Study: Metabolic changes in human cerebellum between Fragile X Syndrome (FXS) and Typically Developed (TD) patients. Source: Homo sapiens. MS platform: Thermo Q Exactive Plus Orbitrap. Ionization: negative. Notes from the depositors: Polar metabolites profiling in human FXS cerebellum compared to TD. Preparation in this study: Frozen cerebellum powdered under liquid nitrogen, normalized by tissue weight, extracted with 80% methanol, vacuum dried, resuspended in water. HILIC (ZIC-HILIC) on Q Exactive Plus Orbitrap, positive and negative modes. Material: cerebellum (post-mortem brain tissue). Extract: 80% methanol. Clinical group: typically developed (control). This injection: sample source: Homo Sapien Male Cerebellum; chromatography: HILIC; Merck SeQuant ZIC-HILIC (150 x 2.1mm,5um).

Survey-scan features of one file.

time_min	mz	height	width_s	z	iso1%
7.07	175.072	3.6e4	28	-	-
7.07	156.920	3.4e4	32	-	-
7.07	116.923	3.3e4	22	-	-
7.07	184.061	3.2e4	10	-	-
7.07	132.029	2.9e4	10	-	-
7.07	173.045	2.9e4	7	-	-
7.07	110.024	2.8e4	15	-	-
7.10	131.035	9.8e4	7	-	-
7.10	122.966	3.3e4	35	-	-
7.12	92.928	1.0e5	95	-	-
7.12	194.876	2.7e4	31	-	-
7.14	222.098	1.7e5	10	-	-
7.14	116.958	6.7e4	177	-	-
7.14	134.922	6.4e4	124	-	-
7.14	136.918	2.7e4	47	-	-
7.17	356.120	4.1e4	7	1	11
7.17	91.029	3.2e4	6	-	-
7.19	101.023	1.8e5	15	-	-
7.19	220.007	1.3e5	9	1	5
7.19	234.955	6.7e4	10	-	-
7.19	327.057	4.1e4	9	-	-
7.19	200.895	3.2e4	34	-	-
7.19	141.016	2.9e4	7	-	-
7.22	217.952	6.4e4	12	-	-
7.22	213.149	4.0e4	58	-	-
7.22	278.982	3.8e4	16	1	7
7.22	287.052	3.5e4	10	-	-
7.22	116.923	3.3e4	17	-	-
7.22	358.898	2.6e4	10	-	-
7.24	383.115	9.0e4	12	1	21
7.24	303.059	8.7e4	8	1	5
7.24	171.077	8.0e4	13	-	-
7.24	395.026	3.2e4	10	1	15
7.27	242.052	3.8e4	13	-	-
7.27	124.050	3.1e4	13	-	-
7.27	109.076	2.9e4	15	-	-
7.29	182.031	1.2e5	13	-	-
7.29	189.002	1.2e5	10	-	-
7.29	230.016	7.6e4	9	-	-
7.29	136.051	5.3e4	10	-	-
7.29	264.952	4.5e4	10	-	-
7.29	306.939	3.1e4	10	-	-
7.29	244.970	2.9e4	7	-	-
7.29	267.947	6.6e4	10	-	-
7.31	166.012	2.5e5	13	-	-
7.31	107.035	2.3e5	13	-	-
7.31	91.029	7.5e4	6	-	-
7.31	168.017	5.5e4	12	-	-
7.31	122.035	5.3e4	9	-	-
7.31	120.056	4.8e4	19	-	-
7.31	175.062	4.8e4	6	-	-
7.31	105.045	4.8e4	15	-	-
7.31	186.078	4.6e4	7	-	-
7.31	130.040	4.6e4	9	-	-
7.31	147.067	4.1e4	7	-	-
7.31	251.999	4.1e4	7	-	-
7.31	121.051	3.9e4	7	-	-
7.31	107.024	3.8e4	7	-	-
7.31	172.062	3.2e4	7	-	-
7.31	248.936	3.1e4	11	-	-
7.31	162.066	3.0e4	7	-	-
7.31	137.035	2.9e4	6	-	-
7.31	198.078	2.8e4	7	-	-
7.34	102.055	1.5e5	15	-	-
7.34	242.873	6.8e4	151	-	-
7.34	152.995	3.8e4	10	-	-
7.36	211.001	4.9e4	10	-	-
7.36	159.102	4.0e4	108	-	-
7.36	144.974	3.8e4	134	-	-
7.39	145.050	7.7e4	12	-	-
7.39	116.932	3.1e4	13	-	-
7.39	158.045	3.0e4	6	-	-
7.39	141.055	2.9e4	31	-	-
7.41	132.899	1.6e5	6	-	-
7.41	272.063	3.0e4	10	-	-
7.41	190.035	2.8e4	57	-	-
7.41	195.938	2.6e4	12	-	-
7.42	344.969	8.3e4	9	1	22
7.44	193.942	5.9e4	13	-	-
7.44	267.025	4.8e4	7	-	-
7.44	202.943	3.6e4	15	-	-
7.46	98.966	1.8e5	4	-	-
7.46	149.045	3.3e4	9	-	-
7.46	190.858	3.2e4	7	-	-
7.46	123.901	3.1e4	10	-	-
7.46	303.002	3.0e4	9	-	-
7.47	664.119	6.2e4	12	1	32
7.49	119.946	4.5e4	19	-	-
7.49	378.098	2.9e4	11	1	14
7.49	340.796	2.7e4	23	-	-
7.51	199.804	1.9e5	13	-	-
7.51	134.887	1.0e5	9	-	-
7.51	201.801	3.5e4	12	-	-
7.51	228.000	3.3e4	16	-	-
7.51	97.028	3.1e4	6	-	-
7.53	94.037	1.0e5	19	-	-
7.53	252.055	7.8e4	13	-	-
7.53	226.012	6.5e4	14	-	-
7.53	347.880	4.3e4	9	-	-
7.53	164.115	4.0e4	115	-	-
7.53	184.858	3.1e4	9	-	-
7.53	170.832	3.1e4	16	-	-
7.53	261.822	3.1e4	8	-	-
7.53	215.032	2.6e4	10	-	-
7.56	228.993	1.6e5	19	-	-
7.56	166.835	1.4e5	9	-	-
7.56	167.833	1.3e5	10	-	-
7.56	144.865	1.2e5	9	-	-
7.56	156.865	1.2e5	10	-	-
7.56	174.860	1.0e5	9	-	-
7.56	168.831	6.5e4	9	-	-
7.56	108.899	4.8e4	12	-	-
7.56	257.820	4.3e4	13	-	-
7.56	108.901	4.2e4	10	-	-
7.56	171.831	3.7e4	10	-	-
7.56	259.820	3.1e4	4	-	-
7.56	238.801	3.1e4	6	-	-
7.56	180.855	2.7e4	10	-	-
7.56	315.855	9.3e4	10	1	27
7.56	255.822	4.2e4	13	-	-
7.58	195.810	2.4e5	13	-	-
7.58	343.886	2.3e5	10	1	31
7.58	198.809	2.2e5	9	-	-
7.58	138.889	2.1e5	13	-	-
7.58	154.868	2.0e5	10	-	-
7.58	157.862	1.8e5	10	-	-
7.58	92.927	1.6e5	10	-	-
7.58	180.859	1.6e5	7	-	-
7.58	202.803	1.4e5	9	-	-
7.58	246.057	1.4e5	12	1	11
7.58	94.924	1.4e5	10	-	-
7.58	176.836	1.4e5	12	-	-
7.58	177.859	1.0e5	9	-	-
7.58	178.858	8.6e4	9	-	-
7.58	151.873	8.1e4	10	-	-
7.58	176.858	6.7e4	9	-	-
7.58	146.862	6.6e4	12	-	-
7.58	230.801	6.3e4	6	-	-
7.58	189.861	6.3e4	10	-	-
7.58	234.820	6.2e4	12	-	-
7.58	169.833	5.9e4	10	-	-
7.58	236.799	5.8e4	5	-	-
7.58	228.804	5.6e4	5	-	-
7.58	175.839	5.6e4	10	-	-
7.58	179.859	5.1e4	9	-	-
7.58	152.871	4.9e4	6	-	-
7.58	173.842	4.7e4	12	-	-
7.58	182.861	4.7e4	10	-	-
7.58	231.803	4.7e4	7	-	-
7.58	182.856	4.4e4	6	-	-
7.58	234.803	4.3e4	6	-	-
7.58	191.858	4.1e4	10	-	-
7.58	126.899	4.1e4	13	-	-
7.58	328.897	3.9e4	4	-	-
7.58	232.801	3.9e4	6	-	-
7.58	344.928	3.5e4	5	-	-
7.58	204.800	3.4e4	7	-	-
7.58	110.898	3.4e4	9	-	-
7.58	326.896	2.9e4	6	-	-
7.58	236.804	2.9e4	6	-	-
7.61	270.797	1.1e5	10	1	22
7.61	247.040	1.0e5	13	-	-
7.61	174.886	5.9e4	13	-	-
7.61	208.985	3.8e4	18	-	-
7.61	209.066	3.4e4	18	-	-
7.61	132.867	3.2e4	13	-	-
7.61	234.798	2.9e4	6	-	-
7.61	196.064	2.7e4	9	-	-
7.63	134.900	1.3e5	9	-	-
7.63	253.794	4.8e4	13	-	-
7.63	377.086	3.7e4	12	-	-
7.63	241.027	3.6e4	6	-	-
7.63	179.055	3.5e4	22	-	-
7.63	255.791	3.4e4	13	-	-
7.63	134.945	3.4e4	9	-	-
7.63	144.875	3.1e4	12	-	-
7.66	107.035	2.4e5	6	-	-
7.66	132.056	1.5e5	6	-	-
7.66	91.029	8.9e4	6	-	-
7.66	239.030	8.5e4	12	-	-
7.66	148.051	8.1e4	4	-	-
7.66	163.061	7.8e4	19	-	-
7.66	136.050	6.5e4	4	-	-
7.66	120.056	5.5e4	4	-	-
7.66	122.032	4.5e4	17	-	-
7.66	124.051	4.3e4	12	-	-
7.66	272.968	4.1e4	10	-	-
7.66	95.024	3.8e4	20	-	-
7.66	168.102	3.0e4	47	-	-
7.66	155.070	2.7e4	22	-	-
7.68	203.053	1.4e5	10	-	-
7.68	219.027	4.5e4	9	-	-
7.68	236.991	4.1e4	7	-	-
7.68	94.992	3.4e4	34	-	-
7.68	93.000	2.8e4	98	-	-
7.70	244.067	2.3e5	11	1	8
7.70	280.997	1.9e5	10	1	11
7.70	115.039	1.6e5	38	-	-
7.70	275.054	1.1e5	11	1	10
7.70	299.008	5.9e4	11	-	-
7.70	147.029	4.1e4	9	-	-
7.70	243.046	3.4e4	9	-	-
7.70	123.901	3.1e4	10	-	-
7.70	200.173	2.6e4	12	-	-
7.71	290.088	1.7e5	9	1	11
7.71	230.067	4.1e4	12	-	-
7.73	87.044	1.3e5	48	-	-
7.73	245.125	4.6e4	12	1	8
7.73	119.034	3.7e4	25	-	-
7.73	156.920	3.2e4	13	-	-
7.73	134.912	3.1e4	20	-	-
7.73	127.039	3.0e4	31	-	-
7.73	204.913	2.9e4	9	-	-
7.73	143.034	2.8e4	7	-	-
7.73	201.906	2.7e4	13	-	-
7.75	118.926	1.4e5	22	-	-
7.75	189.087	5.5e4	10	-	-
7.75	161.913	5.3e4	13	-	-
7.75	206.046	3.9e4	12	-	-
7.75	116.923	3.6e4	10	-	-
7.78	92.928	1.2e5	25	-	-
7.78	272.063	9.8e4	10	1	10
7.78	150.066	5.7e4	9	-	-
7.78	134.035	4.9e4	6	-	-
7.78	133.051	4.2e4	6	-	-
7.78	138.909	3.6e4	12	-	-
7.78	216.853	3.3e4	13	-	-
7.78	121.051	3.3e4	6	-	-
7.78	122.966	2.7e4	12	-	-
7.80	234.872	9.5e4	20	-	-
7.80	408.024	4.0e4	10	-	-
7.80	192.911	3.8e4	12	-	-
7.80	330.081	3.3e4	9	-	-
7.80	196.903	3.2e4	12	-	-
7.80	632.270	3.0e4	12	-	-
7.80	308.956	2.8e4	10	-	-
7.80	201.113	2.7e4	16	-	-
7.81	357.013	4.8e4	10	1	11
7.83	146.024	2.3e5	19	-	-
7.83	133.991	1.9e5	25	-	-
7.83	300.130	1.6e5	9	1	13
7.83	195.905	1.1e5	15	-	-
7.83	325.089	5.4e4	9	-	-
7.83	131.070	4.4e4	97	-	-
7.83	315.011	4.1e4	6	-	-
7.83	116.923	3.0e4	7	-	-
7.83	234.839	3.0e4	17	-	-
7.83	257.969	2.9e4	9	-	-
7.83	238.870	1.1e5	16	-	-
7.83	293.029	9.7e4	7	-	-
7.83	275.065	2.8e4	7	-	-
7.85	155.975	2.5e5	10	-	-
7.85	203.028	2.2e5	10	-	-
7.85	217.976	1.8e5	9	-	-
7.85	115.920	1.8e5	10	-	-
7.85	146.965	1.5e5	16	-	-
7.85	191.981	1.4e5	12	-	-
7.85	99.925	1.4e5	110	-	-
7.85	173.986	1.3e5	9	-	-
7.85	239.077	6.5e4	13	-	-
7.85	193.976	6.2e4	9	-	-
7.85	158.043	6.1e4	9	-	-
7.85	328.125	5.5e4	9	-	-
7.85	295.025	3.7e4	7	-	-
7.85	412.088	3.7e4	6	-	-
7.85	101.932	3.7e4	9	-	-
7.85	255.019	3.4e4	8	-	-
7.85	132.922	3.0e4	9	-	-
7.85	192.978	2.7e4	7	-	-
7.85	115.050	2.6e4	7	-	-
7.86	404.105	5.7e4	10	1	16
7.87	310.078	1.9e5	7	1	10
7.87	358.136	1.3e5	7	-	-
7.87	288.120	6.5e4	13	1	16
7.87	460.168	6.1e4	7	1	22
7.87	298.115	5.9e4	6	-	-
7.87	239.871	5.9e4	17	-	-
7.87	219.992	4.9e4	16	-	-
7.87	72.008	4.1e4	71	-	-
7.87	192.036	3.6e4	6	-	-
7.87	156.975	3.6e4	6	-	-
7.87	175.072	3.1e4	10	-	-
7.87	295.103	2.9e4	6	-	-
7.88	329.040	8.3e4	7	-	-
7.88	424.099	5.1e4	5	1	21
7.90	228.064	1.2e5	10	-	-
7.90	217.119	5.5e4	10	-	-
7.90	305.040	4.6e4	6	-	-
7.90	200.973	3.9e4	9	-	-
7.90	331.035	3.4e4	6	-	-
7.90	258.065	3.0e4	10	-	-
7.90	305.096	2.8e4	6	-	-
7.90	172.105	2.6e4	20	-	-
7.90	271.103	2.2e5	6	1	9
7.90	292.068	1.0e5	9	-	-
7.90	269.980	6.4e4	8	-	-
7.90	287.077	4.3e4	7	-	-
7.90	309.094	3.3e4	10	-	-
7.92	228.990	6.3e4	10	-	-
7.92	191.067	4.5e4	17	-	-
7.92	214.044	3.4e4	16	-	-
7.92	163.976	2.7e4	9	-	-
7.92	141.055	2.6e4	12	-	-
7.95	215.039	1.7e5	17	-	-
7.95	130.086	8.6e4	25	-	-
7.95	130.049	6.5e4	7	-	-
7.95	436.110	6.4e4	6	1	13
7.95	148.060	6.2e4	144	-	-
7.95	162.957	5.3e4	65	-	-
7.95	307.114	5.1e4	7	-	-
7.95	664.119	4.2e4	12	1	35
7.95	253.131	3.9e4	11	-	-
7.95	90.026	3.5e4	38	-	-
7.95	99.044	3.0e4	23	-	-
7.97	341.150	1.7e5	16	-	-
7.97	341.051	1.0e5	11	-	-
7.97	436.165	8.6e4	14	1	13
7.97	91.029	7.4e4	10	-	-
7.97	203.064	5.6e4	152	-	-
7.97	452.140	5.4e4	14	1	11
7.97	449.119	5.1e4	13	-	-
7.97	450.117	4.8e4	11	-	-
7.97	335.065	4.7e4	13	-	-
7.97	133.051	3.8e4	6	-	-
7.97	97.028	3.8e4	10	-	-
7.97	172.142	3.8e4	35	-	-
7.97	472.121	3.4e4	10	-	-
7.97	545.253	3.1e4	13	1	46
7.97	135.944	3.1e4	23	-	-
7.97	264.966	3.0e4	7	-	-
7.97	189.077	3.0e4	16	-	-
7.97	277.974	2.8e4	6	-	-
7.97	676.323	2.8e4	13	-	-
7.97	110.999	2.7e4	6	-	-
7.98	448.122	9.9e4	11	-	-
7.99	120.065	1.9e5	119	-	-
7.99	139.984	6.5e4	16	-	-
7.99	343.047	3.7e4	13	-	-
7.99	206.163	3.4e4	30	-	-
8.02	131.058	1.5e5	10	-	-
8.02	247.963	1.1e5	9	-	-
8.02	168.017	1.1e5	17	-	-
8.02	206.030	7.1e4	22	-	-
8.02	302.101	6.1e4	11	-	-
8.02	523.271	5.9e4	10	-	-
8.02	97.027	5.4e4	14	-	-
8.02	203.992	5.0e4	16	-	-
8.02	231.985	4.2e4	14	-	-
8.02	101.034	3.0e4	20	-	-
8.02	172.105	2.8e4	10	-	-
8.02	170.041	2.6e4	7	-	-
8.02	392.202	1.5e5	11	-	-
8.02	317.052	3.7e4	14	-	-
8.04	197.021	2.0e5	10	-	-
8.04	147.029	1.7e5	33	-	-
8.04	88.042	1.3e5	7	-	-
8.04	140.939	1.2e5	11	-	-
8.04	230.987	8.4e4	13	-	-
8.04	785.411	7.6e4	10	-	-
8.04	226.048	6.4e4	10	-	-
8.04	88.012	5.2e4	10	-	-
8.04	213.078	5.1e4	72	-	-
8.04	185.997	4.1e4	13	-	-
8.04	113.060	4.1e4	138	-	-
8.04	649.305	4.0e4	12	1	21
8.04	414.171	2.9e4	13	-	-
8.05	654.341	9.1e4	10	1	29
8.07	256.096	2.3e5	10	1	8
8.07	284.117	1.1e5	13	-	-
8.07	472.179	9.6e4	14	-	-
8.07	304.079	9.5e4	10	-	-
8.07	342.153	6.5e4	10	1	9
8.07	88.043	5.6e4	9	-	-
8.07	242.080	4.3e4	11	-	-
8.07	183.138	3.2e4	38	-	-
8.07	269.024	2.9e4	23	-	-
8.07	601.173	2.8e4	11	-	-
8.09	211.082	2.1e5	10	-	-
8.09	274.078	5.2e4	9	-	-
8.09	173.118	4.4e4	59	-	-
8.09	113.047	3.6e4	11	-	-
8.09	374.032	3.2e4	13	1	37
8.09	78.958	3.2e4	14	-	-
8.09	238.108	2.8e4	29	-	-
8.09	200.173	2.8e4	19	-	-
8.11	122.035	2.5e5	6	-	-
8.11	91.029	2.5e5	6	-	-
8.11	130.040	2.5e5	4	-	-
8.11	159.066	2.5e5	6	-	-
8.11	134.035	2.3e5	6	-	-
8.11	136.051	2.2e5	7	-	-
8.11	120.056	2.2e5	7	-	-
8.11	186.078	2.2e5	4	-	-
8.11	175.062	2.1e5	6	-	-
8.11	121.051	2.1e5	6	-	-
8.11	83.024	2.0e5	13	-	-
8.11	118.040	1.9e5	6	-	-
8.11	189.077	1.9e5	6	-	-
8.11	150.066	1.9e5	6	-	-
8.11	105.045	1.6e5	7	-	-
